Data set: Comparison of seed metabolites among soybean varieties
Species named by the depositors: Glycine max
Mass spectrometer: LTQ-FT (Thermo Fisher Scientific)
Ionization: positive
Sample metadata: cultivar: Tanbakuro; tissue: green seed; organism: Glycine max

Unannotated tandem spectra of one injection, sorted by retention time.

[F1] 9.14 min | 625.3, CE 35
195.2 6
381.3 7
395.4 11
396.3 4
411.3 10
413.2 53
414.4 16
593.2 12
607.3 100
608.4 37
609.2 4

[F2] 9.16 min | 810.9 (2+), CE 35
666.1 29
680.1 100
681.1 20
722.4 12
723.1 15
727.7 14
736.4 82
737.1 100
788.2 22
789.1 7
793.0 7
793.6 9
1065.4 12
1066.5 8
1164.6 33
1165.6 18
1221.6 12
1222.6 10

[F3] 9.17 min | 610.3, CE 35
174.2 3
195.1 16
236.2 9
365.2 11
366.3 6
368.3 11
395.4 3
396.4 7
397.3 93
398.3 26
399.4 4
436.2 14
448.3 100
449.3 26
450.3 7
577.3 19
578.4 9
592.4 4

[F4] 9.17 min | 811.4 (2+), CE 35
665.8 17
666.6 18
680.1 93
681.1 20
722.7 26
723.6 8
727.7 7
736.3 100
737.1 94
788.1 31
793.7 10
994.6 8
1065.5 12
1066.5 9
1164.6 24
1165.6 21
1221.6 11
1222.6 10

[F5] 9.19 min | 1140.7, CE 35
1010.5 4
1053.8 3
1081.6 100
1082.6 49
1083.6 20
1084.7 7
1121.7 32
1122.7 17
1123.7 11

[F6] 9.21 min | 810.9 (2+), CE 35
666.2 17
680.1 100
681.0 22
722.4 9
723.2 15
727.7 11
736.4 74
737.1 81
787.9 19
788.6 12
793.2 14
994.5 8
1065.5 14
1164.6 27
1165.6 20
1166.6 9
1221.6 13
1222.6 8

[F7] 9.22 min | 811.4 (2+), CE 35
666.1 19
680.1 62
681.0 7
681.6 4
722.7 21
727.7 6
728.5 4
736.6 100
737.5 27
788.1 17
789.1 6
793.0 5
793.9 8
1065.5 11
1164.6 22
1165.6 11
1221.7 7
1222.6 7

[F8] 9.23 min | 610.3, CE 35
174.2 3
195.1 17
236.2 7
365.2 12
368.3 8
369.3 4
395.6 5
397.2 100
398.3 20
399.3 3
434.3 3
436.3 10
437.2 3
448.3 88
449.3 25
577.4 24
578.4 4
591.4 5

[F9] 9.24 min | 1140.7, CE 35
914.5 3
1010.6 6
1011.7 4
1053.8 4
1081.6 100
1082.7 61
1083.7 36
1084.7 7
1111.8 4
1121.6 38
1122.7 19
1123.8 10
1124.8 4

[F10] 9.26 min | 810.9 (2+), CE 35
666.1 16
679.8 36
680.6 34
722.6 22
727.7 6
736.6 100
737.6 21
788.1 16
789.1 5
793.2 4
994.5 5
1065.5 9
1066.5 5
1164.7 22
1165.6 11
1166.7 6
1221.6 9
1222.7 7

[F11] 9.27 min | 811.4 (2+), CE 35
665.8 10
666.6 11
680.1 58
681.1 13
722.4 9
723.2 7
728.0 7
736.7 100
737.5 17
787.9 10
788.7 9
793.2 6
1065.5 7
1164.6 19
1165.6 11
1166.6 5
1221.7 8
1222.6 5

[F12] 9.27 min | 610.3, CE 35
195.1 17
236.2 6
365.2 14
366.3 7
368.3 9
395.4 4
396.4 7
397.3 100
398.4 20
399.4 3
436.2 12
437.3 4
448.2 94
449.3 22
450.4 3
577.3 23
578.3 7
592.3 5

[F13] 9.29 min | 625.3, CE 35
195.3 4
321.1 3
381.4 13
395.3 18
396.4 5
411.3 7
413.2 58
414.4 10
436.3 3
448.3 3
593.4 14
607.4 100
608.4 30

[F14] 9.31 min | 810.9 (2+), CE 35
665.9 22
666.6 24
680.1 89
681.1 22
722.4 13
723.1 21
727.8 14
736.4 100
737.0 88
737.6 35
787.9 17
788.6 12
1065.5 14
1066.6 11
1164.6 31
1165.6 18
1221.6 13
1222.6 12

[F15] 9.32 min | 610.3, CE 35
195.2 15
224.3 4
236.2 7
365.3 16
366.3 6
368.2 11
395.2 5
396.4 9
397.3 89
398.4 28
436.2 14
437.3 4
448.3 100
449.3 23
450.3 4
577.4 25
578.4 10
592.4 4

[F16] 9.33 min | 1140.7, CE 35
1010.5 4
1053.7 6
1081.6 100
1082.7 69
1083.6 25
1084.6 6
1111.7 4
1121.6 47
1122.7 23
1123.7 9
1124.8 4

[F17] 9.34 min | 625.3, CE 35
195.1 4
363.3 4
381.3 11
395.3 14
396.3 6
411.3 7
413.2 57
414.4 15
593.3 7
594.5 8
607.4 100
608.4 43

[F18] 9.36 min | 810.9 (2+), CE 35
666.1 23
680.1 68
681.1 12
722.6 16
723.6 5
728.1 6
736.6 100
737.6 17
788.1 13
789.2 8
793.2 7
994.5 7
1065.5 10
1164.5 19
1165.5 16
1166.6 6
1221.6 8
1222.6 7

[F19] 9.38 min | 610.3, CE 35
195.1 16
224.2 3
236.2 8
365.3 14
366.3 4
368.3 11
397.3 100
398.3 24
436.1 12
448.3 99
449.3 21
450.2 6
577.3 28
578.4 9
592.3 4

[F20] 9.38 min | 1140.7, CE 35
1010.6 6
1053.6 5
1054.6 4
1081.6 100
1082.6 59
1083.7 21
1084.8 5
1112.5 3
1121.6 42
1122.7 26
1123.8 8

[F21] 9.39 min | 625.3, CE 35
195.2 5
363.3 4
381.3 6
395.4 15
396.4 5
411.4 9
412.6 4
413.3 46
414.3 16
436.1 3
448.1 3
450.2 5
593.4 13
594.3 4
607.3 100
608.4 41

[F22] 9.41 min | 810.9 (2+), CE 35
666.1 18
666.9 5
679.9 39
680.5 23
681.1 11
722.6 17
736.7 100
737.6 23
788.2 15
793.6 7
994.5 5
1065.5 7
1066.6 5
1164.6 23
1165.5 9
1221.6 7
1222.6 7
1223.5 4

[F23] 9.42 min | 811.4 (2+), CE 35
666.2 16
666.9 5
679.9 30
680.6 35
722.7 15
728.3 5
736.6 100
737.6 21
788.1 18
793.7 7
994.4 4
1065.5 10
1066.6 6
1164.6 20
1165.6 10
1166.6 5
1221.7 9
1222.7 4

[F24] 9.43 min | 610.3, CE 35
174.2 4
195.0 20
236.2 9
365.3 13
366.2 6
368.2 13
396.6 15
397.3 100
398.3 27
399.4 3
413.3 4
436.3 11
448.3 96
449.3 28
450.3 4
577.3 27
578.4 9
592.6 4

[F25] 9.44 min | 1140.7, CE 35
1010.7 4
1053.9 3
1081.6 100
1082.6 55
1083.7 22
1112.1 4
1121.6 41
1122.6 25
1123.7 8
1124.7 5

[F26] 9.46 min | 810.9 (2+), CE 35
665.8 10
666.6 10
679.8 31
680.6 29
681.5 6
722.4 9
723.1 9
727.7 6
736.6 100
737.6 18
788.2 17
793.2 9
1065.6 9
1066.5 5
1164.6 17
1165.6 11
1221.7 8
1222.6 6

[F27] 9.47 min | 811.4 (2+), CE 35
666.1 11
667.0 3
680.1 46
680.9 9
722.7 12
727.7 5
736.6 100
737.6 20
788.2 18
789.3 5
793.4 8
1065.5 7
1066.6 4
1164.6 16
1165.6 10
1166.7 4
1221.6 8
1222.7 4

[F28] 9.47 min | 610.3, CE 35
195.1 15
236.1 9
365.2 12
366.3 6
368.3 12
380.3 4
396.5 13
397.2 87
398.3 28
434.3 5
436.3 14
437.3 4
448.3 100
449.3 26
450.3 5
577.4 23
578.4 9
592.4 4

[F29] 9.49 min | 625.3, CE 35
195.2 5
381.2 6
395.3 14
396.1 3
411.3 8
413.3 51
414.4 12
593.4 15
594.3 3
607.3 100
608.3 36

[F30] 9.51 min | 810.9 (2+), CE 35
666.1 19
680.1 59
681.0 16
722.6 16
727.8 9
736.6 100
737.5 24
788.2 20
789.2 5
793.4 7
794.2 6
994.5 4
1065.5 9
1164.5 16
1165.5 12
1166.5 4
1221.6 9
1222.7 7

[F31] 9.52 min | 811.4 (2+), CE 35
666.1 15
680.1 60
681.1 14
722.4 8
723.2 9
727.7 5
736.6 100
737.6 22
788.2 18
789.1 5
793.6 8
1065.5 6
1066.5 4
1164.6 19
1165.6 11
1166.7 4
1221.6 8
1222.6 5

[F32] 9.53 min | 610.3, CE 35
195.1 17
236.2 8
365.2 13
366.2 5
367.6 3
368.4 9
381.3 3
395.4 5
396.5 10
397.3 100
398.3 25
399.3 5
436.3 13
448.2 98
449.3 27
577.3 27
578.3 8

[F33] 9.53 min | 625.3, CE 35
195.2 4
363.4 3
381.2 7
395.2 15
396.4 5
411.4 5
413.2 43
414.2 10
448.4 3
593.3 9
594.3 4
607.4 100
608.3 31
609.4 4

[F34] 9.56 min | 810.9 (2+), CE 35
665.9 18
666.7 12
679.9 62
680.5 49
681.5 9
722.7 30
736.4 100
737.1 91
738.1 10
787.8 18
788.7 22
793.3 12
1065.6 13
1164.6 31
1165.6 18
1166.7 8
1221.6 15
1222.6 14

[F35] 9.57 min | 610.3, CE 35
195.1 20
236.2 9
336.2 3
365.2 14
366.4 5
368.2 9
369.2 3
395.5 5
397.2 98
398.3 25
399.3 3
436.3 11
437.4 4
448.3 100
449.3 25
450.4 5
577.3 25
578.3 7

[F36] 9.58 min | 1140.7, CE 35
879.6 3
914.5 4
1081.6 100
1082.7 57
1083.6 23
1084.6 8
1121.7 44
1122.7 24
1123.7 8

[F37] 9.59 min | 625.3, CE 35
195.2 4
381.3 8
395.4 14
396.2 10
411.3 11
413.3 47
414.3 15
593.4 14
594.5 4
607.3 100
608.4 44

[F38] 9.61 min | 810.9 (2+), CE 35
665.8 13
666.6 11
679.9 33
680.5 33
722.6 18
727.5 5
728.4 5
736.6 100
737.6 18
788.2 17
793.1 6
794.1 5
994.5 5
1065.7 7
1164.6 18
1165.7 14
1221.6 10
1222.7 7

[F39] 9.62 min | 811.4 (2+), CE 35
665.8 8
666.6 10
679.8 32
680.5 38
722.7 14
723.6 4
727.5 4
736.6 100
737.6 25
788.1 13
789.1 6
793.2 8
1065.7 6
1066.6 5
1164.6 19
1165.6 14
1221.6 10
1222.6 7

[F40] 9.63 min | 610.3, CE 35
195.1 16
236.2 6
365.3 12
366.2 4
368.3 11
395.3 3
397.2 98
398.3 25
399.3 3
434.4 3
436.2 14
437.2 4
448.3 100
449.3 22
450.4 5
577.3 26
578.4 6
592.4 4

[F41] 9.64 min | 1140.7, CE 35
1010.6 4
1054.6 3
1081.7 100
1082.7 52
1083.7 21
1084.7 9
1121.7 33
1122.7 20
1123.7 7

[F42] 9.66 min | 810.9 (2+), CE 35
666.1 21
667.1 4
680.1 53
681.1 12
722.7 13
723.6 5
727.8 6
736.6 100
737.5 18
788.1 16
793.0 4
793.9 7
994.6 5
1065.5 9
1164.6 20
1165.7 12
1221.6 11
1222.7 4

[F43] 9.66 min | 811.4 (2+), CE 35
666.1 22
680.1 100
681.0 14
722.5 19
723.2 15
736.3 91
737.1 98
738.0 13
788.1 28
789.0 9
793.2 12
994.5 9
1065.5 14
1066.5 8
1164.6 30
1165.5 21
1221.7 14
1222.8 9

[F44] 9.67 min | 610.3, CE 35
195.1 20
236.2 8
365.2 14
366.2 4
368.1 11
380.4 4
395.3 4
396.4 9
397.3 98
398.3 24
399.4 5
436.2 14
448.3 100
449.3 27
450.3 4
577.3 25
578.3 7
592.4 5

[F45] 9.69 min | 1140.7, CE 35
1010.5 7
1053.7 5
1081.6 100
1082.7 60
1083.6 20
1084.7 6
1121.7 44
1122.7 19
1123.7 9

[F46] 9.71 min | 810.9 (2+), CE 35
308.3 6
666.1 23
679.8 49
680.6 45
681.5 6
722.6 18
723.3 5
727.7 7
736.4 100
737.1 88
788.2 25
793.5 7
1065.5 11
1066.5 8
1164.6 27
1165.6 17
1221.6 16
1222.6 10

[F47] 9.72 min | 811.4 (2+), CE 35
666.1 15
679.9 35
680.6 24
681.5 4
722.7 13
723.7 4
727.8 5
736.6 100
737.6 22
788.1 18
793.2 4
793.8 6
1065.5 7
1066.6 4
1164.7 13
1165.7 8
1221.6 6
1222.6 4

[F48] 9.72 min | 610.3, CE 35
174.2 3
195.1 16
236.2 9
365.2 15
366.3 5
368.3 10
395.6 4
396.6 9
397.3 93
398.3 28
399.4 4
436.3 11
437.2 4
448.2 100
449.3 27
450.4 4
577.4 19
578.4 6

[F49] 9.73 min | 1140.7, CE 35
1053.6 7
1081.6 100
1082.7 60
1083.7 24
1084.8 6
1121.7 45
1122.6 18
1123.7 12
1124.8 4

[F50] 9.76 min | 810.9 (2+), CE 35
665.9 18
666.7 12
679.8 48
680.5 42
681.6 8
722.7 22
727.7 6
736.4 100
737.2 76
788.1 21
789.1 7
794.1 7
994.5 6
1065.6 14
1164.6 24
1165.6 20
1221.5 14
1222.7 6

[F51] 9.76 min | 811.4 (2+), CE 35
308.3 5
666.0 13
680.1 61
681.1 11
722.6 12
727.7 4
736.6 100
737.5 29
788.2 15
793.6 7
994.4 4
1065.5 7
1066.6 5
1164.6 20
1165.6 11
1166.8 4
1221.5 8
1222.6 5

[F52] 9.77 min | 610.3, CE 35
174.2 3
195.2 14
236.3 7
365.3 15
366.3 5
368.2 12
397.2 94
398.3 24
399.3 3
434.3 3
436.2 12
448.3 100
449.3 19
577.3 25
578.3 8

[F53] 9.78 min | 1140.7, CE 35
1010.6 6
1055.2 4
1081.7 100
1082.7 54
1083.7 14
1084.8 6
1111.7 4
1121.7 27
1122.6 19
1123.7 8
1124.7 4

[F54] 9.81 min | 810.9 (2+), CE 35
665.8 10
666.5 6
679.9 33
680.5 36
681.5 5
722.6 19
727.9 7
736.6 100
737.6 22
788.1 18
994.5 5
1065.6 9
1066.6 5
1164.5 18
1165.5 11
1166.6 5
1221.6 9
1222.7 5

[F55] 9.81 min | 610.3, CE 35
174.1 3
195.2 14
236.3 9
365.2 13
366.3 6
368.3 12
369.4 4
395.4 4
397.3 100
398.3 28
434.3 4
436.2 11
448.3 93
449.3 21
450.4 4
577.3 24
578.3 8
591.3 4

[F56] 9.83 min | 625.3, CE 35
381.3 11
395.4 16
396.3 4
411.4 10
413.3 63
414.3 9
448.5 4
593.3 16
594.4 6
607.4 100
608.4 35
609.5 6

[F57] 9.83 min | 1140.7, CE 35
879.6 5
897.6 5
1010.7 6
1053.6 5
1081.6 100
1082.7 65
1083.7 26
1084.7 6
1111.7 4
1121.6 39
1122.8 23
1123.8 11
1124.8 4

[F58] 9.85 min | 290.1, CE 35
143.1 7
161.1 100
162.1 6
175.3 9
201.2 5
272.1 7

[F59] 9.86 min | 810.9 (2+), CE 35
666.1 16
680.0 57
681.0 14
722.4 8
723.2 8
727.8 6
736.6 100
737.5 23
787.9 8
788.7 6
793.3 7
994.6 6
1065.6 11
1066.5 4
1164.6 22
1165.6 8
1221.6 7
1222.6 4

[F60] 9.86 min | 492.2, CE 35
150.2 100

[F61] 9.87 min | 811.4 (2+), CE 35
666.1 18
680.1 63
681.2 11
722.5 11
723.1 5
727.8 7
736.6 100
737.7 24
788.1 14
789.0 8
793.7 8
994.5 6
1065.5 8
1164.6 15
1165.5 9
1166.6 5
1221.7 10
1222.7 5

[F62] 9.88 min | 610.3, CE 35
195.2 15
236.2 10
365.3 12
366.3 5
368.2 10
397.2 100
398.3 21
399.3 4
434.3 3
436.3 12
448.3 83
449.2 24
577.3 19
578.4 9
592.3 4

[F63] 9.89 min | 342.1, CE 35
133.2 13
150.1 100

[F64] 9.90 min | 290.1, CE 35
143.2 7
161.1 100
162.2 6
175.1 4
201.1 5
272.2 7

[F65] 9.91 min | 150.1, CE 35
104.1 38
133.0 100
134.2 6

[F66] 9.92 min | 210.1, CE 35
175.0 8
193.0 100
194.0 4

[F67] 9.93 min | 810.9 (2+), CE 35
666.0 24
680.1 69
681.1 17
722.6 14
727.5 8
736.6 100
737.6 22
787.9 10
788.5 10
793.1 5
793.9 8
994.5 6
1065.5 10
1066.5 5
1164.6 25
1165.6 12
1221.7 10
1222.7 6

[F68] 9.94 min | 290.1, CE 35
143.1 7
161.1 100
162.1 6
175.3 6
201.2 4
272.1 7

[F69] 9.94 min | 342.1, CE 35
133.1 15
150.1 100
274.1 7

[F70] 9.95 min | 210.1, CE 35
175.0 7
193.0 100
194.0 5

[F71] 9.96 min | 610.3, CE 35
195.1 17
236.4 5
365.3 11
366.2 4
368.2 11
395.3 5
397.3 100
398.3 24
399.3 4
436.2 13
448.3 93
449.3 24
450.3 5
577.4 25
578.3 6
592.3 4

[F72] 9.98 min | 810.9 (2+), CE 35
666.1 34
667.0 8
680.1 99
681.1 16
722.4 17
723.1 16
727.7 10
736.4 100
737.2 90
787.9 18
788.7 15
793.2 13
794.0 10
1065.5 17
1066.5 11
1164.5 28
1165.6 20
1221.6 10

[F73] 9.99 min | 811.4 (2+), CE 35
666.2 24
667.2 9
680.1 94
681.0 19
681.7 8
722.4 11
723.2 14
727.8 8
736.4 90
737.2 100
788.1 22
793.1 11
794.1 8
1065.5 14
1164.6 32
1165.6 17
1166.7 7
1221.6 10

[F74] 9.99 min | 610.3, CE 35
174.2 3
195.1 16
236.2 9
365.3 15
368.2 11
395.3 4
396.5 9
397.3 98
398.3 26
399.3 4
434.2 4
436.2 12
448.2 100
449.3 23
450.2 5
577.3 25
578.4 10
592.5 4
